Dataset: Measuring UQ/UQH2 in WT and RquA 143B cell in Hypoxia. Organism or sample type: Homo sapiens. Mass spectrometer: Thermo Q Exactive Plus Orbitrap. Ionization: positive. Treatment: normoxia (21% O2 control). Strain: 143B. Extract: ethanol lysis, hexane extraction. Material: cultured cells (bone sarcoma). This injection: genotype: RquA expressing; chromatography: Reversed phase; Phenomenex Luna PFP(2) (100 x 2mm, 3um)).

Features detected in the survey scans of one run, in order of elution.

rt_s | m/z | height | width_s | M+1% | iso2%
11 | 610.608 | 4.5e4 | 2 | - | -
12 | 637.501 | 3.4e4 | 9 | - | -
12 | 791.624 | 1.6e5 | 19 | - | -
12 | 886.536 | 4.4e4 | 4 | - | -
12 | 757.554 | 7.5e4 | 19 | - | -
12 | 633.643 | 8.7e4 | 2 | 38 | -
12 | 631.635 | 5.6e4 | 1 | - | -
13 | 764.519 | 4.1e4 | 2 | - | -
13 | 739.544 | 4.2e4 | 4 | - | -
14 | 852.671 | 4.3e4 | 1 | - | -
14 | 828.676 | 4.1e4 | 2 | - | -
14 | 679.421 | 3.5e4 | 3 | - | -
14 | 610.607 | 3.8e4 | 2 | - | -
15 | 803.665 | 5.6e4 | 4 | - | -
15 | 889.550 | 3.9e4 | 1 | - | -
15 | 859.532 | 4.5e4 | 8 | - | -
15 | 760.469 | 3.4e4 | 4 | - | -
15 | 852.699 | 4.7e4 | 2 | - | -
16 | 860.644 | 4.7e4 | 1 | - | -
16 | 889.551 | 3.8e4 | 1 | - | -
16 | 851.671 | 5.0e4 | 8 | - | -
16 | 911.564 | 3.4e4 | 12 | - | -
16 | 633.637 | 3.8e4 | 1 | 51 | -
16 | 928.586 | 3.6e4 | 22 | - | -
17 | 882.599 | 4.1e4 | 9 | - | -
17 | 859.520 | 4.1e4 | 2 | - | -
17 | 852.673 | 4.6e4 | 2 | - | -
17 | 863.551 | 6.3e4 | 1 | - | -
17 | 803.667 | 6.0e4 | 7 | - | -
17 | 765.611 | 4.6e4 | 1 | - | -
17 | 910.554 | 3.6e4 | 4 | - | -
17 | 840.664 | 8.1e4 | 4 | - | -
17 | 860.644 | 5.9e4 | 1 | - | -
18 | 729.531 | 8.3e4 | 6 | - | -
18 | 610.605 | 5.4e4 | 1 | - | -
18 | 876.540 | 4.0e4 | 9 | - | -
18 | 653.544 | 5.4e4 | 18 | - | -
18 | 829.715 | 4.9e4 | 4 | - | -
18 | 882.591 | 4.3e4 | 1 | - | -
18 | 843.671 | 1.1e5 | 3 | - | -
18 | 903.575 | 4.2e4 | 11 | - | -
19 | 610.596 | 4.6e4 | 1 | - | -
19 | 840.637 | 7.7e4 | 1 | - | -
19 | 886.534 | 5.6e4 | 8 | - | -
19 | 890.686 | 4.9e4 | 5 | - | -
19 | 844.597 | 3.8e4 | 3 | - | -
19 | 803.652 | 5.1e4 | 1 | - | -
20 | 860.646 | 5.4e4 | 2 | - | -
20 | 852.697 | 5.8e4 | 4 | - | -
20 | 648.471 | 3.6e4 | 2 | - | -
21 | 647.458 | 1.7e5 | 1 | - | -
21 | 633.642 | 7.9e4 | 2 | 28 | -
21 | 685.434 | 5.8e4 | 1 | - | -
21 | 631.635 | 4.5e4 | 1 | - | -
21 | 829.696 | 4.2e4 | 10 | - | -
21 | 729.531 | 6.8e4 | 4 | - | -
21 | 678.415 | 6.3e4 | 2 | 42 | -
21 | 828.669 | 5.8e4 | 9 | - | -
21 | 829.717 | 5.6e4 | 2 | - | -
21 | 863.546 | 6.5e4 | 4 | - | -
21 | 876.530 | 4.0e4 | 1 | - | -
21 | 910.551 | 3.5e4 | 2 | - | -
22 | 859.525 | 4.1e4 | 7 | - | -
22 | 889.557 | 6.1e4 | 11 | - | -
22 | 852.672 | 4.0e4 | 3 | - | -
22 | 704.270 | 4.9e4 | 16 | - | -
22 | 765.523 | 3.6e4 | 6 | - | -
23 | 852.695 | 4.4e4 | 1 | - | -
23 | 878.567 | 3.6e4 | 11 | - | -
24 | 911.561 | 3.8e4 | 10 | - | -
24 | 910.550 | 3.5e4 | 3 | - | -
24 | 829.711 | 4.8e4 | 1 | - | -
24 | 876.534 | 3.5e4 | 4 | - | -
24 | 886.538 | 5.2e4 | 1 | - | -
24 | 829.694 | 4.8e4 | 2 | - | -
24 | 860.501 | 4.6e4 | 8 | - | -
24 | 685.433 | 6.7e4 | 0 | - | -
25 | 717.542 | 1.2e5 | 1 | - | -
25 | 886.533 | 5.1e4 | 3 | - | -
25 | 765.611 | 3.3e4 | 1 | - | -
25 | 850.479 | 3.5e4 | 8 | 66 | -
25 | 863.560 | 5.5e4 | 1 | - | -
25 | 765.527 | 3.9e4 | 1 | - | -
25 | 848.486 | 3.9e4 | 2 | - | -
26 | 859.530 | 3.6e4 | 3 | - | -
26 | 888.551 | 1.5e5 | 12 | - | -
26 | 791.649 | 1.5e5 | 1 | - | -
26 | 757.553 | 6.6e4 | 3 | - | -
26 | 892.491 | 3.4e4 | 10 | - | -
26 | 882.609 | 4.6e4 | 2 | - | -
26 | 941.481 | 5.3e4 | 8 | - | -
26 | 803.659 | 5.9e4 | 2 | - | -
27 | 863.638 | 5.8e4 | 1 | - | -
27 | 678.267 | 3.8e4 | 3 | - | -
27 | 631.630 | 9.4e4 | 1 | - | -
27 | 704.270 | 6.7e4 | 3 | - | -
27 | 882.592 | 4.6e4 | 7 | - | -
27 | 712.526 | 5.0e4 | 6 | - | -
27 | 846.485 | 4.3e4 | 1 | 66 | -
27 | 677.530 | 3.8e4 | 6 | - | -
27 | 880.590 | 1.9e5 | 31 | 54 | -
27 | 729.512 | 9.1e4 | 7 | - | -
27 | 828.656 | 8.9e4 | 4 | - | -
27 | 833.591 | 6.5e4 | 2 | - | -
27 | 765.609 | 5.5e4 | 2 | - | -
27 | 678.745 | 3.7e4 | 6 | - | -
27 | 894.696 | 3.6e4 | 3 | - | -
28 | 717.535 | 1.4e5 | 2 | - | -
28 | 631.620 | 4.3e4 | 1 | - | -
28 | 803.655 | 9.1e4 | 2 | - | -
28 | 891.674 | 5.4e4 | 5 | - | -
28 | 833.579 | 5.2e4 | 1 | - | -
28 | 861.621 | 4.8e4 | 5 | - | -
28 | 689.547 | 4.4e4 | 4 | - | -
28 | 843.669 | 2.0e5 | 6 | - | -
28 | 826.671 | 1.8e5 | 4 | - | -
28 | 839.640 | 1.8e5 | 4 | 85 | -
28 | 827.687 | 1.0e5 | 5 | - | -
28 | 851.669 | 9.1e4 | 5 | - | -
28 | 863.660 | 8.8e4 | 1 | - | -
28 | 860.631 | 1.0e5 | 3 | 54 | -
28 | 868.684 | 9.9e4 | 7 | - | -
28 | 852.690 | 9.6e4 | 5 | - | -
28 | 892.683 | 5.8e4 | 4 | - | -
28 | 867.660 | 5.2e4 | 3 | - | -
28 | 853.676 | 4.5e4 | 8 | - | -
28 | 611.594 | 4.1e4 | 1 | - | -
28 | 630.623 | 1.8e5 | 2 | - | -
28 | 717.549 | 1.4e5 | 3 | - | -
28 | 640.642 | 9.1e4 | 2 | 59 | -
28 | 600.606 | 7.1e4 | 1 | 52 | -
28 | 628.632 | 6.0e4 | 1 | 48 | -
28 | 846.632 | 4.9e4 | 4 | - | -
28 | 626.617 | 4.6e4 | 2 | 51 | 61
28 | 918.695 | 3.4e4 | 2 | - | -
28 | 890.681 | 9.0e4 | 7 | - | -
28 | 640.647 | 6.1e4 | 1 | - | -
28 | 831.697 | 4.9e4 | 5 | - | -
28 | 608.573 | 3.5e4 | 1 | - | -
28 | 610.600 | 1.4e5 | 1 | 49 | -
28 | 642.650 | 6.3e4 | 2 | - | -
28 | 876.686 | 3.6e4 | 1 | - | -
28 | 893.688 | 3.4e4 | 3 | - | -
29 | 650.509 | 3.9e4 | 9 | - | -
29 | 652.410 | 8.7e4 | 1 | 39 | -
29 | 696.436 | 5.6e4 | 1 | - | -
29 | 741.525 | 4.1e4 | 1 | - | -
29 | 608.386 | 1.3e5 | 1 | 33 | -
29 | 662.511 | 1.2e5 | 9 | - | -
29 | 829.701 | 8.8e4 | 5 | - | -
29 | 637.496 | 8.4e4 | 9 | - | -
29 | 631.620 | 3.5e4 | 1 | - | -
29 | 717.546 | 1.1e5 | 2 | - | -
30 | 840.663 | 8.3e4 | 3 | - | -
30 | 829.710 | 7.4e4 | 5 | - | -
30 | 846.477 | 4.3e4 | 5 | - | -
30 | 892.487 | 3.8e4 | 2 | - | -
30 | 647.458 | 1.2e5 | 1 | - | -
30 | 631.629 | 8.9e4 | 1 | - | -
30 | 685.433 | 5.0e4 | 1 | - | -
31 | 727.532 | 2.0e5 | 1 | - | -
31 | 610.598 | 6.1e4 | 1 | - | -
31 | 859.520 | 4.1e4 | 1 | - | -
31 | 903.585 | 4.0e4 | 1 | - | -
31 | 803.674 | 5.6e4 | 1 | - | -
31 | 850.672 | 8.0e4 | 1 | - | -
31 | 882.613 | 3.8e4 | 1 | - | -
32 | 610.601 | 7.6e4 | 2 | 40 | -
32 | 850.478 | 4.4e4 | 4 | - | -
32 | 837.618 | 1.2e5 | 2 | - | -
32 | 779.564 | 7.5e4 | 3 | - | -
32 | 855.569 | 4.2e4 | 2 | - | -
32 | 689.543 | 3.4e4 | 3 | - | -
32 | 840.640 | 7.7e4 | 2 | - | -
32 | 857.586 | 4.6e4 | 7 | - | -
32 | 833.581 | 3.9e4 | 1 | - | -
32 | 604.533 | 1.3e5 | 30 | - | -
33 | 860.618 | 6.2e4 | 2 | - | -
33 | 890.658 | 4.3e4 | 1 | - | -
33 | 888.559 | 1.6e5 | 15 | - | -
33 | 629.542 | 1.0e5 | 15 | - | -
33 | 881.602 | 8.1e4 | 10 | 27 | -
33 | 886.557 | 4.6e4 | 2 | - | -
33 | 903.577 | 4.6e4 | 8 | - | -
33 | 907.596 | 3.8e4 | 1 | - | -
33 | 925.515 | 3.3e4 | 3 | - | -
34 | 863.552 | 9.0e4 | 9 | - | -
34 | 889.561 | 6.9e4 | 15 | - | -
34 | 941.480 | 6.3e4 | 16 | - | -
34 | 878.499 | 4.0e4 | 1 | 73 | -
34 | 701.405 | 4.8e4 | 0 | - | -
34 | 717.539 | 4.5e4 | 1 | - | -
34 | 942.481 | 3.7e4 | 8 | - | -
35 | 664.453 | 1.6e5 | 2 | 22 | -
35 | 647.459 | 1.6e5 | 1 | 42 | -
35 | 943.480 | 7.0e4 | 5 | 82 | 65
35 | 824.641 | 1.0e5 | 1 | - | -
35 | 838.549 | 7.0e4 | 1 | 52 | 74
35 | 848.475 | 6.0e4 | 6 | - | -
35 | 865.648 | 5.5e4 | 2 | - | -
